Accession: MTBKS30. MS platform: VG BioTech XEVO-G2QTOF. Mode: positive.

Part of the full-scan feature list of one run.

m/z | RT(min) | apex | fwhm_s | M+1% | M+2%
97.970 | 0.07 | 1.7e2 | 2 | - | -
117.935 | 0.08 | 3.3e2 | 3 | - | -
184.961 | 0.08 | 1.2e2 | 5 | - | -
145.957 | 0.10 | 1.4e2 | 4 | - | -
163.940 | 0.11 | 4.0e2 | 3 | - | -
142.958 | 0.11 | 2.6e2 | 3 | - | -
156.963 | 0.11 | 1.7e2 | 4 | - | -
107.948 | 0.11 | 1.4e2 | 2 | - | -
143.962 | 0.12 | 2.2e2 | 5 | - | -
171.989 | 0.12 | 1.7e2 | 2 | - | -
139.963 | 0.12 | 2.3e2 | 2 | - | -
161.967 | 0.12 | 1.4e2 | 2 | - | -
169.975 | 0.13 | 1.6e2 | 2 | - | -
142.123 | 0.13 | 1.3e2 | 2 | - | -
169.978 | 0.13 | 2.5e2 | 6 | - | -
118.944 | 0.13 | 2.4e2 | 2 | - | -
97.966 | 0.14 | 1.2e2 | 4 | - | -
128.970 | 0.14 | 1.2e2 | 2 | - | -
184.982 | 0.15 | 2.2e2 | 4 | - | -
117.933 | 0.15 | 1.8e2 | 8 | - | -
106.991 | 0.15 | 1.3e2 | 5 | - | -
187.960 | 0.15 | 1.3e2 | 4 | - | -
142.967 | 0.15 | 1.2e2 | 2 | - | -
140.996 | 0.15 | 1.2e2 | 4 | - | -
130.009 | 0.16 | 2.9e2 | 2 | - | -
107.950 | 0.16 | 1.6e2 | 4 | - | -
171.992 | 0.16 | 3.0e2 | 3 | - | -
118.943 | 0.16 | 2.1e2 | 4 | - | -
156.965 | 0.16 | 2.0e2 | 7 | - | -
182.965 | 0.16 | 1.7e2 | 1 | - | -
131.929 | 0.17 | 1.4e2 | 4 | - | -
182.960 | 0.21 | 1.5e2 | 8 | - | -
169.975 | 0.21 | 1.3e2 | 3 | - | -
184.985 | 0.22 | 3.4e2 | 13 | - | -
102.013 | 0.23 | 1.2e2 | 2 | - | -
89.939 | 0.24 | 1.3e2 | 2 | - | -
96.959 | 0.24 | 1.7e2 | 2 | - | -
128.969 | 0.24 | 1.5e2 | 6 | - | -
112.958 | 0.24 | 1.2e2 | 2 | - | -
142.967 | 0.24 | 1.2e2 | 4 | - | -
117.936 | 0.25 | 1.5e2 | 2 | - | -
184.964 | 0.25 | 1.6e2 | 2 | - | -
199.990 | 0.25 | 1.2e2 | 2 | - | -
184.989 | 0.26 | 2.0e2 | 4 | - | -
146.935 | 0.27 | 1.2e2 | 3 | - | -
145.932 | 0.27 | 1.8e2 | 2 | - | -
118.942 | 0.29 | 2.6e2 | 6 | - | -
171.991 | 0.29 | 2.5e2 | 2 | - | -
147.930 | 0.29 | 1.2e2 | 7 | - | -
241.883 | 0.30 | 1.2e2 | 3 | - | -
142.961 | 0.30 | 1.2e2 | 4 | - | -
169.978 | 0.30 | 1.7e2 | 2 | - | -
139.963 | 0.31 | 3.2e2 | 4 | - | -
145.929 | 0.31 | 2.4e2 | 9 | - | -
97.968 | 0.31 | 1.4e2 | 2 | - | -
113.961 | 0.36 | 3.3e2 | 8 | - | -
171.990 | 0.36 | 2.8e2 | 4 | - | -
169.973 | 0.36 | 1.6e2 | 4 | - | -
183.987 | 0.36 | 1.6e2 | 2 | - | -
163.940 | 0.37 | 4.3e2 | 9 | - | -
140.993 | 0.38 | 2.0e2 | 2 | - | -
145.924 | 0.38 | 1.5e2 | 2 | - | -
149.927 | 0.38 | 1.2e2 | 3 | - | -
114.966 | 0.38 | 1.2e2 | 5 | - | -
145.954 | 0.39 | 1.5e2 | 3 | - | -
184.960 | 0.39 | 1.2e2 | 2 | - | -
107.951 | 0.40 | 2.1e2 | 2 | - | -
129.954 | 0.40 | 1.2e2 | 3 | - | -
184.983 | 0.40 | 3.3e2 | 4 | - | -
117.934 | 0.40 | 2.4e2 | 6 | - | -
102.013 | 0.41 | 1.6e2 | 3 | - | -
169.974 | 0.41 | 1.3e2 | 2 | - | -
117.930 | 0.41 | 1.3e2 | 3 | - | -
142.957 | 0.42 | 1.8e2 | 2 | - | -
159.970 | 0.43 | 1.9e2 | 2 | - | -
171.991 | 0.44 | 2.4e2 | 2 | - | -
130.008 | 0.44 | 2.4e2 | 5 | - | -
96.960 | 0.45 | 1.7e2 | 5 | - | -
145.933 | 0.46 | 1.3e2 | 4 | - | -
154.965 | 0.46 | 1.3e2 | 2 | - | -
186.984 | 0.46 | 1.2e2 | 5 | - | -
142.961 | 0.47 | 2.1e2 | 2 | - | -
131.930 | 0.47 | 1.2e2 | 3 | - | -
241.879 | 0.50 | 1.5e2 | 3 | - | -
149.930 | 0.50 | 1.3e2 | 4 | - | -
184.987 | 0.51 | 2.8e2 | 4 | - | -
145.925 | 0.51 | 1.4e2 | 5 | 19 | -
161.968 | 0.52 | 1.2e2 | 7 | - | -
113.963 | 0.52 | 4.2e2 | 9 | - | -
143.958 | 0.53 | 4.2e2 | 16 | - | -
145.930 | 0.53 | 3.0e2 | 2 | - | -
159.969 | 0.53 | 2.5e2 | 2 | - | -
154.967 | 0.53 | 1.2e2 | 2 | - | -
97.968 | 0.53 | 1.8e2 | 6 | - | -
102.013 | 0.54 | 1.4e2 | 5 | - | -
199.986 | 0.54 | 1.2e2 | 8 | - | -
186.981 | 0.55 | 1.4e2 | 2 | - | -
89.938 | 0.56 | 1.3e2 | 2 | - | -
156.962 | 0.57 | 2.0e2 | 7 | - | -
139.962 | 0.57 | 1.9e2 | 4 | - | -
184.988 | 0.58 | 2.7e2 | 2 | - | -
169.976 | 0.58 | 1.7e2 | 7 | - | -
145.954 | 0.58 | 1.5e2 | 8 | - | -
159.965 | 0.59 | 3.2e2 | 4 | - | -
145.932 | 0.59 | 1.2e2 | 3 | - | -
156.966 | 0.60 | 2.4e2 | 6 | - | -
142.958 | 0.60 | 1.5e2 | 6 | - | -
130.006 | 0.61 | 1.8e2 | 9 | - | -
303.884 | 0.61 | 1.5e2 | 3 | - | -
187.963 | 0.61 | 1.1e2 | 6 | - | -
184.982 | 0.62 | 1.9e2 | 2 | - | -
102.013 | 0.62 | 1.6e2 | 3 | - | -
147.931 | 0.66 | 1.6e2 | 8 | - | -
184.985 | 0.67 | 2.7e2 | 4 | - | -
159.959 | 0.67 | 2.2e2 | 4 | - | -
143.962 | 0.67 | 2.2e2 | 4 | - | -
145.931 | 0.67 | 1.9e2 | 2 | - | -
186.981 | 0.67 | 1.8e2 | 5 | - | -
96.960 | 0.67 | 1.5e2 | 2 | - | -
142.963 | 0.68 | 2.0e2 | 2 | - | -
143.956 | 0.68 | 2.1e2 | 2 | - | -
149.931 | 0.68 | 1.3e2 | 2 | - | -
156.962 | 0.69 | 1.2e2 | 5 | - | -
116.985 | 0.73 | 3.8e2 | 4 | - | -
66.018 | 0.73 | 3.4e2 | 4 | - | -
95.045 | 0.73 | 1.7e2 | 5 | - | -
123.042 | 0.73 | 1.5e2 | 4 | - | -
255.931 | 0.73 | 1.2e2 | 3 | - | -
88.990 | 0.75 | 4.0e2 | 4 | - | -
87.994 | 0.75 | 3.6e2 | 4 | - | -
107.000 | 0.75 | 3.0e2 | 4 | - | -
181.076 | 0.87 | 1.9e2 | 6 | - | -
173.019 | 0.89 | 2.9e2 | 8 | - | -
739.158 | 0.94 | 4.5e2 | 4 | - | -
294.005 | 0.94 | 4.3e2 | 8 | - | -
186.999 | 0.94 | 4.2e2 | 5 | - | -
186.077 | 0.94 | 3.8e2 | 6 | - | -
175.060 | 0.94 | 2.6e2 | 5 | - | -
143.031 | 0.96 | 4.3e2 | 5 | - | -
99.044 | 0.96 | 4.2e2 | 4 | - | -
69.033 | 0.96 | 3.8e2 | 9 | - | -
441.103 | 0.96 | 3.6e2 | 6 | - | -
141.018 | 0.96 | 3.4e2 | 6 | - | -
181.048 | 0.96 | 2.3e2 | 5 | - | -
219.101 | 0.96 | 2.1e2 | 5 | - | -
128.112 | 0.96 | 1.8e2 | 6 | - | -
101.059 | 0.96 | 1.5e2 | 6 | - | -
136.074 | 0.96 | 1.5e2 | 7 | - | -
190.106 | 0.96 | 1.2e2 | 13 | - | -
307.001 | 0.96 | 1.2e2 | 8 | - | -
306.004 | 0.97 | 4.4e2 | 9 | - | -
233.056 | 0.97 | 4.4e2 | 7 | - | -
128.070 | 0.97 | 4.3e2 | 5 | - | -
664.121 | 0.97 | 3.0e2 | 7 | - | -
177.041 | 0.97 | 2.7e2 | 3 | - | -
240.109 | 0.97 | 2.6e2 | 4 | - | -
72.079 | 0.97 | 2.5e2 | 7 | - | -
494.003 | 0.97 | 1.9e2 | 6 | - | -
307.102 | 0.97 | 1.7e2 | 8 | - | -
168.990 | 0.97 | 1.7e2 | 3 | - | -
304.155 | 0.97 | 1.6e2 | 9 | - | -
162.021 | 0.99 | 3.8e2 | 6 | - | -
171.029 | 0.99 | 3.1e2 | 9 | - | -
368.004 | 0.99 | 2.9e2 | 10 | - | -
89.024 | 0.99 | 2.5e2 | 11 | - | -
354.109 | 0.99 | 2.0e2 | 5 | - | -
531.065 | 0.99 | 1.5e2 | 7 | - | -
495.014 | 1.01 | 3.2e2 | 10 | - | -
463.067 | 1.01 | 2.8e2 | 4 | - | -
124.036 | 1.01 | 2.5e2 | 4 | - | -
186.110 | 1.02 | 2.8e2 | 3 | - | -
233.984 | 1.02 | 2.4e2 | 8 | - | -
160.099 | 1.02 | 2.4e2 | 9 | - | -
216.966 | 1.06 | 1.9e2 | 11 | - | -
129.015 | 1.07 | 3.5e2 | 4 | - | -
128.951 | 1.07 | 2.5e2 | 4 | - | -
177.955 | 1.07 | 2.3e2 | 5 | - | -
310.087 | 1.07 | 2.1e2 | 6 | - | -
143.033 | 1.08 | 3.9e2 | 2 | - | -
159.944 | 1.08 | 1.3e2 | 6 | - | -
393.987 | 1.09 | 2.6e2 | 4 | - | -
176.094 | 1.09 | 1.8e2 | 2 | - | -
102.092 | 1.10 | 1.6e2 | 3 | - | -
123.054 | 1.10 | 1.3e2 | 7 | - | -
161.039 | 1.10 | 1.3e2 | 5 | - | -
215.971 | 1.10 | 1.1e2 | 4 | - | -
344.093 | 1.10 | 4.1e2 | 2 | - | -
89.021 | 1.10 | 3.0e2 | 3 | - | -
333.963 | 1.10 | 2.7e2 | 4 | - | -
101.023 | 1.10 | 2.4e2 | 12 | - | -
293.007 | 1.10 | 1.9e2 | 3 | - | -
278.980 | 1.10 | 1.8e2 | 4 | - | -
187.003 | 1.10 | 1.6e2 | 10 | - | -
231.969 | 1.11 | 2.9e2 | 8 | - | -
150.078 | 1.11 | 2.0e2 | 4 | - | -
233.945 | 1.11 | 1.6e2 | 3 | - | -
310.093 | 1.12 | 2.9e2 | 4 | - | -
278.970 | 1.12 | 2.0e2 | 3 | - | -
166.083 | 1.12 | 1.8e2 | 2 | - | -
291.019 | 1.12 | 1.8e2 | 6 | - | -
